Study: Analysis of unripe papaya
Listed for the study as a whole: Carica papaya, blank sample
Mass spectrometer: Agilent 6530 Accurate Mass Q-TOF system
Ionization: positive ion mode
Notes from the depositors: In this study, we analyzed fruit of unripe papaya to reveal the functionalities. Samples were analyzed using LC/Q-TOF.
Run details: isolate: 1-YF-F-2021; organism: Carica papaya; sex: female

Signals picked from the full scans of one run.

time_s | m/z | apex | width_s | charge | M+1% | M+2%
135 | 139.047 | 1.9e3 | 1 | - | - | -
135 | 132.102 | 1.7e3 | 3 | - | - | -
135 | 122.964 | 1.6e3 | 2 | - | - | -
135 | 517.126 | 2.3e3 | 7 | - | - | -
135 | 408.193 | 1.8e3 | 2 | - | - | -
135 | 234.132 | 3.5e3 | 4 | - | - | -
135 | 339.058 | 3.5e3 | 18 | - | - | -
136 | 332.961 | 2.1e3 | 10 | - | - | -
136 | 301.015 | 2.1e3 | 6 | - | - | -
136 | 324.132 | 2.1e3 | 4 | - | - | -
136 | 148.096 | 2.1e3 | 5 | - | - | -
136 | 173.094 | 2.0e3 | 1 | - | - | -
136 | 369.154 | 1.8e3 | 4 | 1 | 41 | -
136 | 264.130 | 4.4e3 | 3 | - | - | -
136 | 152.057 | 3.8e3 | 4 | - | - | -
136 | 339.062 | 3.7e3 | 3 | - | - | -
136 | 144.101 | 3.5e3 | 3 | - | - | -
136 | 338.070 | 3.3e3 | 2 | - | - | -
136 | 115.040 | 2.3e3 | 5 | - | - | -
136 | 353.047 | 2.1e3 | 2 | - | - | -
136 | 775.210 | 2.0e3 | 4 | - | - | -
136 | 502.118 | 1.8e3 | 4 | - | - | -
136 | 189.123 | 5.4e3 | 5 | - | - | -
136 | 469.136 | 5.0e3 | 5 | 2 | 45 | -
136 | 205.035 | 3.0e3 | 4 | - | - | -
136 | 232.120 | 2.9e3 | 3 | - | - | -
136 | 284.101 | 2.5e3 | 3 | - | - | -
136 | 233.054 | 2.0e3 | 5 | - | - | -
136 | 452.131 | 1.9e3 | 5 | - | - | -
136 | 205.074 | 1.8e3 | 1 | - | - | -
136 | 288.066 | 1.6e3 | 3 | - | - | -
137 | 294.118 | 4.8e3 | 3 | - | - | -
137 | 240.073 | 4.7e3 | 4 | - | - | -
137 | 176.098 | 3.3e3 | 3 | - | - | -
137 | 162.076 | 3.0e3 | 5 | - | - | -
137 | 364.123 | 2.7e3 | 4 | - | - | -
137 | 257.126 | 2.6e3 | 2 | - | - | -
137 | 259.096 | 2.6e3 | 2 | - | - | -
137 | 217.020 | 2.4e3 | 7 | - | - | -
137 | 241.078 | 2.3e3 | 4 | - | - | -
137 | 161.062 | 2.1e3 | 2 | - | - | -
137 | 136.061 | 2.0e3 | 3 | - | - | -
137 | 89.023 | 1.9e3 | 2 | - | - | -
137 | 160.094 | 1.8e3 | 3 | - | - | -
137 | 179.048 | 1.8e3 | 5 | - | - | -
137 | 428.174 | 1.7e3 | 4 | - | - | -
137 | 218.138 | 5.8e3 | 4 | - | - | -
137 | 141.019 | 4.4e3 | 3 | - | - | -
137 | 446.150 | 4.0e3 | 4 | 1 | 32 | -
137 | 243.062 | 3.1e3 | 3 | - | - | -
137 | 379.107 | 3.0e3 | 5 | 2 | 38 | -
137 | 268.089 | 2.9e3 | 4 | - | - | -
137 | 320.096 | 2.9e3 | 2 | - | - | -
137 | 342.140 | 2.8e3 | 7 | - | - | -
137 | 408.196 | 2.8e3 | 5 | - | - | -
137 | 139.051 | 2.7e3 | 2 | - | - | -
137 | 219.134 | 2.6e3 | 2 | - | - | -
137 | 202.180 | 2.2e3 | 3 | - | - | -
137 | 324.135 | 2.2e3 | 3 | - | - | -
137 | 148.092 | 2.1e3 | 3 | - | - | -
137 | 395.163 | 2.1e3 | 6 | - | - | -
137 | 172.096 | 2.1e3 | 4 | - | - | -
137 | 388.992 | 2.1e3 | 3 | - | - | -
137 | 161.066 | 2.0e3 | 2 | - | - | -
137 | 220.102 | 1.9e3 | 2 | - | - | -
137 | 199.023 | 1.6e3 | 2 | - | - | -
137 | 356.157 | 4.1e3 | 2 | - | - | -
137 | 173.091 | 2.4e3 | 2 | - | - | -
137 | 441.020 | 2.3e3 | 17 | - | - | -
137 | 364.193 | 2.2e3 | 4 | - | - | -
137 | 381.184 | 2.2e3 | 3 | - | - | -
137 | 482.138 | 2.0e3 | 4 | - | - | -
137 | 129.018 | 1.9e3 | 9 | - | - | -
137 | 388.611 | 5.5e3 | 5 | - | - | -
137 | 409.182 | 5.1e3 | 4 | - | - | -
137 | 219.096 | 4.2e3 | 4 | - | - | -
137 | 232.117 | 3.0e3 | 5 | - | - | -
137 | 292.110 | 2.6e3 | 1 | - | - | -
137 | 247.127 | 2.1e3 | 4 | - | - | -
137 | 203.098 | 1.8e3 | 2 | - | - | -
138 | 320.090 | 2.9e3 | 3 | - | - | -
138 | 130.050 | 5.6e3 | 13 | - | - | -
138 | 198.028 | 3.7e3 | 3 | - | - | -
138 | 368.005 | 3.5e3 | 10 | - | - | -
138 | 268.094 | 2.6e3 | 3 | - | - | -
138 | 192.055 | 2.4e3 | 2 | - | - | -
138 | 284.099 | 1.9e3 | 2 | - | - | -
138 | 230.997 | 1.7e3 | 4 | - | - | -
138 | 277.972 | 4.7e3 | 11 | - | - | -
138 | 307.586 | 3.8e3 | 4 | - | - | -
138 | 364.116 | 2.1e3 | 2 | - | - | -
138 | 370.014 | 1.6e3 | 11 | - | - | -
138 | 425.042 | 3.7e3 | 13 | - | - | -
138 | 324.008 | 2.3e3 | 7 | - | - | -
138 | 123.051 | 1.9e3 | 6 | - | - | -
139 | 323.144 | 1.9e3 | 2 | - | - | -
139 | 471.084 | 4.7e3 | 6 | - | - | -
139 | 330.059 | 3.6e3 | 6 | 1 | 22 | -
139 | 338.064 | 3.2e3 | 7 | - | - | -
139 | 487.061 | 1.8e3 | 17 | - | - | -
139 | 296.121 | 4.4e3 | 3 | - | - | -
139 | 310.122 | 4.4e3 | 13 | - | - | -
139 | 207.065 | 1.8e3 | 3 | - | - | -
139 | 244.029 | 1.7e3 | 4 | - | - | -
139 | 160.031 | 2.8e3 | 18 | - | - | -
140 | 250.128 | 3.7e3 | 2 | - | - | -
140 | 152.020 | 3.6e3 | 1 | - | - | -
140 | 338.162 | 2.9e3 | 5 | - | - | -
140 | 154.008 | 4.7e3 | 10 | - | - | -
140 | 248.113 | 3.8e3 | 4 | - | - | -
140 | 267.126 | 3.1e3 | 10 | - | - | -
140 | 294.112 | 1.9e3 | 1 | - | - | -
140 | 244.026 | 1.9e3 | 3 | - | - | -
141 | 176.110 | 1.7e3 | 4 | - | - | -
141 | 259.092 | 3.2e3 | 15 | - | - | -
141 | 224.079 | 2.8e3 | 6 | - | - | -
141 | 263.016 | 2.1e3 | 7 | - | - | -
141 | 126.043 | 1.7e3 | 7 | - | - | -
141 | 101.017 | 1.7e3 | 9 | - | - | -
142 | 99.043 | 1.7e3 | 9 | - | - | -
142 | 147.076 | 4.5e3 | 21 | - | - | -
142 | 250.127 | 2.2e3 | 5 | - | - | -
142 | 301.010 | 1.9e3 | 16 | - | - | -
142 | 254.971 | 4.0e3 | 8 | - | - | -
142 | 160.028 | 2.7e3 | 2 | - | - | -
142 | 250.039 | 1.8e3 | 4 | - | - | -
142 | 238.082 | 2.3e3 | 9 | - | - | -
142 | 157.008 | 1.6e3 | 7 | - | - | -
143 | 172.976 | 5.2e3 | 19 | - | - | -
143 | 303.019 | 2.0e3 | 8 | - | - | -
143 | 404.971 | 1.6e3 | 5 | - | - | -
144 | 306.998 | 5.0e3 | 18 | - | - | -
144 | 203.004 | 4.1e3 | 11 | - | - | -
144 | 256.104 | 3.1e3 | 1 | - | - | -
144 | 471.083 | 2.9e3 | 2 | - | - | -
144 | 154.004 | 3.6e3 | 2 | 2 | 14 | -
144 | 144.065 | 2.0e3 | 17 | - | - | -
144 | 100.008 | 1.9e3 | 12 | - | - | -
145 | 388.990 | 2.7e3 | 14 | - | - | -
145 | 208.065 | 1.6e3 | 10 | - | - | -
145 | 312.111 | 4.2e3 | 17 | - | - | -
145 | 215.040 | 1.8e3 | 11 | - | - | -
145 | 435.033 | 3.2e3 | 16 | - | - | -
145 | 219.027 | 2.7e3 | 5 | - | - | -
145 | 220.082 | 1.8e3 | 15 | - | - | -
145 | 388.112 | 1.6e3 | 4 | - | - | -
146 | 254.969 | 4.4e3 | 6 | - | - | -
146 | 251.070 | 4.0e3 | 4 | - | - | -
146 | 360.153 | 1.8e3 | 2 | - | - | -
146 | 286.920 | 1.7e3 | 13 | - | - | -
146 | 189.038 | 3.1e3 | 29 | - | - | -
146 | 146.024 | 2.2e3 | 4 | - | - | -
147 | 200.040 | 1.9e3 | 5 | - | - | -
147 | 332.961 | 1.6e3 | 2 | - | - | -
147 | 123.011 | 4.1e3 | 17 | - | - | -
147 | 215.043 | 1.6e3 | 2 | - | - | -
147 | 141.959 | 4.9e3 | 9 | - | - | -
147 | 263.017 | 1.7e3 | 3 | - | - | -
147 | 267.126 | 2.1e3 | 13 | - | - | -
148 | 151.038 | 1.9e3 | 4 | - | - | -
148 | 157.009 | 1.9e3 | 3 | - | - | -
148 | 146.020 | 2.8e3 | 8 | - | - | -
148 | 338.068 | 2.2e3 | 2 | - | - | -
148 | 131.001 | 3.6e3 | 12 | - | - | -
148 | 200.035 | 1.9e3 | 4 | - | - | -
148 | 404.972 | 1.8e3 | 7 | - | - | -
148 | 136.026 | 1.8e3 | 6 | - | - | -
149 | 169.037 | 3.6e3 | 4 | 2 | 32 | -
149 | 113.964 | 3.4e3 | 30 | - | - | -
149 | 126.040 | 1.9e3 | 11 | - | - | -
149 | 230.993 | 1.6e3 | 2 | - | - | -
150 | 152.020 | 4.5e3 | 12 | - | - | -
150 | 471.087 | 2.9e3 | 8 | - | - | -
150 | 224.079 | 2.7e3 | 14 | - | - | -
150 | 116.068 | 2.4e3 | 3 | - | - | -
150 | 136.024 | 1.7e3 | 4 | - | - | -
150 | 425.040 | 2.5e3 | 3 | - | - | -
150 | 231.991 | 1.8e3 | 3 | - | - | -
150 | 263.013 | 1.6e3 | 11 | - | - | -
150 | 203.051 | 4.2e3 | 18 | - | - | -
151 | 259.094 | 2.4e3 | 2 | - | - | -
151 | 146.025 | 2.3e3 | 5 | - | - | -
151 | 332.959 | 1.8e3 | 4 | - | - | -
151 | 215.042 | 1.7e3 | 1 | - | - | -
151 | 130.082 | 1.6e3 | 10 | - | - | -
151 | 198.025 | 4.7e3 | 17 | - | - | -
151 | 169.035 | 3.8e3 | 12 | - | - | -
151 | 242.090 | 2.1e3 | 2 | - | - | -
151 | 204.999 | 1.6e3 | 4 | - | - | -
151 | 158.002 | 1.6e3 | 11 | - | - | -
151 | 435.030 | 2.2e3 | 5 | - | - | -
152 | 203.004 | 3.8e3 | 1 | - | - | -
152 | 338.063 | 2.3e3 | 10 | - | - | -
152 | 296.118 | 2.2e3 | 10 | - | - | -
152 | 158.975 | 2.5e3 | 2 | - | - | -
152 | 97.028 | 2.0e3 | 10 | - | - | -
152 | 203.001 | 4.2e3 | 2 | - | - | -
153 | 219.025 | 3.0e3 | 9 | - | - | -
153 | 151.035 | 2.1e3 | 2 | - | - | -
153 | 310.123 | 2.4e3 | 10 | - | - | -
153 | 200.035 | 1.7e3 | 2 | - | - | -
153 | 169.037 | 2.8e3 | 3 | - | - | -
153 | 150.058 | 1.9e3 | 6 | - | - | -
153 | 249.043 | 1.6e3 | 4 | - | - | -
154 | 307.085 | 2.2e3 | 5 | 2 | 33 | -
154 | 277.103 | 3.1e3 | 15 | - | - | -
154 | 277.031 | 1.7e3 | 14 | - | - | -
155 | 200.040 | 1.6e3 | 5 | - | - | -
156 | 256.105 | 4.9e3 | 12 | - | - | -
156 | 152.026 | 2.3e3 | 6 | - | - | -
156 | 115.038 | 1.6e3 | 11 | - | - | -
156 | 198.028 | 2.7e3 | 3 | - | - | -
157 | 122.964 | 2.1e3 | 15 | - | - | -
157 | 111.006 | 1.9e3 | 5 | - | - | -
157 | 256.110 | 4.1e3 | 1 | - | - | -
157 | 203.001 | 2.8e3 | 19 | - | - | -
158 | 307.082 | 2.2e3 | 13 | - | - | -
158 | 248.113 | 2.2e3 | 4 | - | - | -
158 | 198.031 | 2.2e3 | 5 | - | - | -
158 | 470.145 | 1.8e3 | 6 | - | - | -
159 | 128.952 | 2.0e3 | 16 | - | - | -
159 | 128.954 | 1.9e3 | 2 | - | - | -
159 | 395.068 | 1.7e3 | 11 | - | - | -
159 | 280.996 | 1.6e3 | 23 | - | - | -
160 | 151.038 | 3.3e3 | 9 | - | - | -
160 | 193.036 | 1.7e3 | 6 | - | - | -
160 | 219.027 | 1.9e3 | 10 | - | - | -
160 | 113.965 | 2.0e3 | 3 | - | - | -
160 | 242.135 | 1.6e3 | 3 | - | - | -
160 | 470.143 | 1.9e3 | 10 | - | - | -
160 | 242.139 | 1.7e3 | 5 | - | - | -
161 | 296.115 | 2.3e3 | 1 | 1 | 28 | -
162 | 248.113 | 1.9e3 | 5 | - | - | -
162 | 275.094 | 1.7e3 | 3 | - | - | -
162 | 249.047 | 3.3e3 | 14 | - | - | -
162 | 296.119 | 1.7e3 | 7 | - | - | -
162 | 287.980 | 1.7e3 | 14 | - | - | -
163 | 168.052 | 2.1e3 | 2 | - | - | -
163 | 147.029 | 1.8e3 | 9 | - | - | -
164 | 84.960 | 1.9e3 | 12 | - | - | -
164 | 151.951 | 1.7e3 | 16 | - | - | -
164 | 112.007 | 1.6e3 | 10 | - | - | -
164 | 206.066 | 5.7e3 | 9 | - | - | -
164 | 198.034 | 1.7e3 | 5 | - | - | -
165 | 198.098 | 4.6e3 | 12 | - | - | -
165 | 200.127 | 2.4e3 | 8 | - | - | -
165 | 113.965 | 1.9e3 | 6 | - | - | -
166 | 275.093 | 1.8e3 | 3 | - | - | -
166 | 314.093 | 1.7e3 | 6 | - | - | -
166 | 158.002 | 2.8e3 | 14 | - | - | -
167 | 275.097 | 1.7e3 | 3 | - | - | -
168 | 256.110 | 3.6e3 | 3 | - | - | -
168 | 227.148 | 1.7e3 | 7 | - | - | -
168 | 277.100 | 1.9e3 | 3 | 1 | 20 | -
168 | 314.089 | 1.6e3 | 7 | - | - | -
168 | 113.963 | 2.0e3 | 11 | - | - | -
168 | 157.012 | 1.8e3 | 12 | - | - | -
169 | 238.074 | 1.8e3 | 7 | - | - | -
169 | 123.056 | 5.8e3 | 14 | - | - | -
169 | 219.025 | 1.6e3 | 2 | - | - | -
170 | 97.969 | 3.3e3 | 29 | - | - | -
170 | 122.965 | 2.2e3 | 13 | - | - | -
170 | 277.103 | 1.6e3 | 6 | - | - | -
171 | 168.051 | 2.2e3 | 24 | - | - | -
171 | 182.984 | 1.8e3 | 11 | - | - | -
171 | 125.987 | 2.3e3 | 22 | - | - | -
172 | 130.968 | 1.7e3 | 14 | - | - | -
172 | 151.036 | 3.7e3 | 17 | - | - | -
172 | 256.101 | 2.7e3 | 4 | - | - | -
173 | 249.045 | 3.1e3 | 14 | - | - | -
173 | 128.953 | 2.1e3 | 13 | - | - | -
173 | 219.029 | 1.6e3 | 4 | - | - | -
173 | 96.962 | 1.7e3 | 13 | - | - | -
173 | 158.003 | 2.7e3 | 15 | - | - | -
174 | 151.949 | 1.7e3 | 2 | - | - | -
175 | 127.032 | 5.2e3 | 4 | - | - | -
175 | 163.059 | 1.7e3 | 4 | - | - | -
175 | 84.961 | 1.9e3 | 12 | - | - | -
175 | 112.007 | 1.9e3 | 14 | - | - | -
175 | 158.000 | 2.5e3 | 4 | - | - | -
176 | 168.050 | 2.7e3 | 24 | - | - | -
176 | 128.950 | 1.6e3 | 2 | - | - | -
176 | 312.111 | 2.2e3 | 9 | - | - | -
177 | 337.161 | 1.8e3 | 5 | - | - | -
177 | 111.009 | 3.1e3 | 2 | - | - | -
177 | 469.133 | 3.0e3 | 4 | 2 | 44 | -
177 | 198.029 | 2.2e3 | 3 | - | - | -
177 | 351.174 | 2.1e3 | 2 | - | - | -
177 | 379.104 | 1.8e3 | 2 | - | - | -
177 | 212.009 | 1.6e3 | 3 | - | - | -
178 | 268.106 | 2.0e3 | 3 | - | - | -
178 | 389.109 | 1.7e3 | 5 | - | - | -
178 | 147.032 | 4.3e3 | 1 | - | - | -
178 | 437.971 | 3.4e3 | 4 | - | - | -
178 | 438.981 | 2.4e3 | 4 | 1 | 25 | -
178 | 395.068 | 2.3e3 | 6 | - | - | -
178 | 157.011 | 3.6e3 | 5 | - | - | -
178 | 250.038 | 2.9e3 | 1 | - | - | -
178 | 438.977 | 2.6e3 | 2 | 1 | 23 | -
178 | 84.043 | 2.5e3 | 3 | - | - | -
178 | 200.127 | 2.2e3 | 5 | - | - | -
178 | 291.952 | 2.0e3 | 4 | - | - | -
178 | 230.985 | 1.9e3 | 3 | - | - | -
178 | 218.138 | 1.9e3 | 4 | - | - | -
178 | 228.149 | 1.8e3 | 3 | - | - | -
178 | 259.086 | 1.7e3 | 2 | - | - | -
178 | 446.150 | 5.7e3 | 4 | 1 | 23 | -
178 | 193.032 | 5.2e3 | 3 | - | - | -
178 | 407.030 | 4.9e3 | 3 | 1 | 34 | 38
178 | 152.051 | 3.0e3 | 3 | - | - | -
178 | 284.097 | 2.8e3 | 4 | - | - | -
178 | 261.009 | 2.6e3 | 5 | - | - | -
178 | 410.166 | 2.1e3 | 3 | - | - | -
178 | 218.134 | 1.8e3 | 3 | - | - | -
179 | 184.130 | 4.4e3 | 3 | - | - | -
179 | 381.184 | 2.9e3 | 3 | - | - | -
179 | 97.966 | 2.6e3 | 3 | - | - | -
179 | 409.181 | 2.1e3 | 4 | - | - | -
179 | 287.980 | 4.4e3 | 5 | - | - | -
179 | 123.042 | 2.5e3 | 2 | - | - | -
179 | 422.212 | 2.4e3 | 4 | - | - | -
179 | 166.120 | 2.3e3 | 4 | - | - | -
179 | 390.208 | 1.6e3 | 4 | - | - | -
179 | 176.090 | 5.6e3 | 4 | 1 | 14 | -
180 | 230.137 | 5.1e3 | 5 | - | - | -
180 | 111.008 | 2.9e3 | 2 | - | - | -
180 | 250.039 | 2.5e3 | 2 | - | - | -
180 | 395.072 | 1.8e3 | 2 | - | - | -
181 | 258.134 | 3.8e3 | 5 | - | - | -
181 | 206.101 | 2.3e3 | 2 | - | - | -
181 | 125.987 | 2.2e3 | 2 | - | - | -
182 | 113.962 | 1.6e3 | 10 | - | - | -
183 | 180.086 | 2.7e3 | 28 | - | - | -
183 | 241.155 | 2.0e3 | 5 | - | - | -
184 | 111.010 | 2.4e3 | 15 | - | - | -
184 | 143.002 | 1.8e3 | 2 | - | - | -
184 | 249.044 | 2.1e3 | 4 | - | - | -
184 | 122.964 | 2.9e3 | 17 | - | - | -
184 | 158.001 | 2.8e3 | 9 | - | - | -
184 | 198.096 | 1.9e3 | 15 | - | - | -
184 | 420.106 | 1.7e3 | 5 | - | - | -
185 | 202.999 | 1.6e3 | 11 | - | - | -
186 | 151.035 | 4.3e3 | 14 | - | - | -
186 | 128.951 | 1.9e3 | 5 | - | - | -
187 | 210.062 | 2.1e3 | 3 | - | - | -
187 | 230.159 | 2.0e3 | 2 | - | - | -
188 | 210.148 | 2.5e3 | 5 | - | - | -
188 | 112.006 | 1.8e3 | 13 | - | - | -
188 | 125.986 | 2.9e3 | 15 | - | - | -
189 | 149.953 | 2.4e3 | 42 | - | - | -
189 | 145.050 | 3.5e3 | 3 | - | - | -
190 | 182.980 | 1.7e3 | 6 | - | - | -
190 | 127.029 | 5.0e3 | 19 | - | - | -
191 | 143.002 | 1.9e3 | 11 | - | - | -
191 | 97.969 | 3.1e3 | 15 | - | - | -
191 | 145.049 | 4.2e3 | 8 | - | - | -
192 | 158.003 | 2.6e3 | 8 | - | - | -
194 | 97.971 | 2.4e3 | 2 | - | - | -
195 | 182.031 | 3.5e3 | 6 | - | - | -
195 | 151.097 | 3.2e3 | 5 | - | - | -
195 | 213.982 | 2.3e3 | 5 | - | - | -
196 | 87.101 | 1.9e3 | 5 | - | - | -
197 | 151.033 | 3.8e3 | 1 | - | - | -
197 | 97.967 | 2.8e3 | 1 | - | - | -
197 | 299.122 | 1.8e3 | 2 | - | - | -
199 | 203.050 | 1.9e3 | 24 | - | - | -
200 | 149.953 | 3.0e3 | 20 | - | - | -
200 | 182.978 | 1.6e3 | 5 | - | - | -
201 | 158.967 | 5.4e3 | 2 | - | - | -
201 | 184.061 | 4.4e3 | 6 | - | - | -
202 | 127.026 | 4.3e3 | 6 | - | - | -
203 | 182.982 | 1.8e3 | 2 | - | - | -
203 | 143.001 | 1.9e3 | 8 | - | - | -
204 | 111.010 | 2.0e3 | 10 | - | - | -
205 | 122.964 | 2.6e3 | 43 | - | - | -
205 | 151.949 | 1.6e3 | 26 | - | - | -
207 | 202.996 | 1.8e3 | 1 | - | - | -
209 | 143.004 | 2.0e3 | 3 | - | - | -
210 | 151.950 | 1.6e3 | 11 | - | - | -
211 | 128.952 | 1.7e3 | 28 | - | - | -
212 | 96.962 | 1.7e3 | 13 | - | - | -
213 | 158.002 | 2.7e3 | 25 | - | - | -
213 | 182.980 | 1.8e3 | 18 | - | - | -
214 | 97.969 | 3.4e3 | 69 | - | - | -
216 | 112.007 | 2.0e3 | 27 | - | - | -
217 | 180.086 | 1.8e3 | 28 | - | - | -
217 | 143.003 | 2.2e3 | 8 | - | - | -
219 | 203.050 | 1.8e3 | 10 | - | - | -
219 | 151.950 | 1.9e3 | 24 | - | - | -
223 | 182.979 | 1.7e3 | 3 | - | - | -
224 | 158.002 | 2.9e3 | 24 | - | - | -
225 | 111.010 | 2.3e3 | 50 | - | - | -
228 | 168.047 | 2.6e3 | 2 | - | - | -
228 | 272.184 | 2.5e3 | 4 | - | - | -
230 | 270.133 | 2.5e3 | 9 | - | - | -
231 | 175.976 | 1.6e3 | 30 | - | - | -
231 | 143.001 | 2.4e3 | 16 | - | - | -
231 | 96.961 | 1.7e3 | 18 | - | - | -
232 | 272.183 | 2.4e3 | 3 | - | - | -
232 | 182.980 | 1.8e3 | 10 | - | - | -
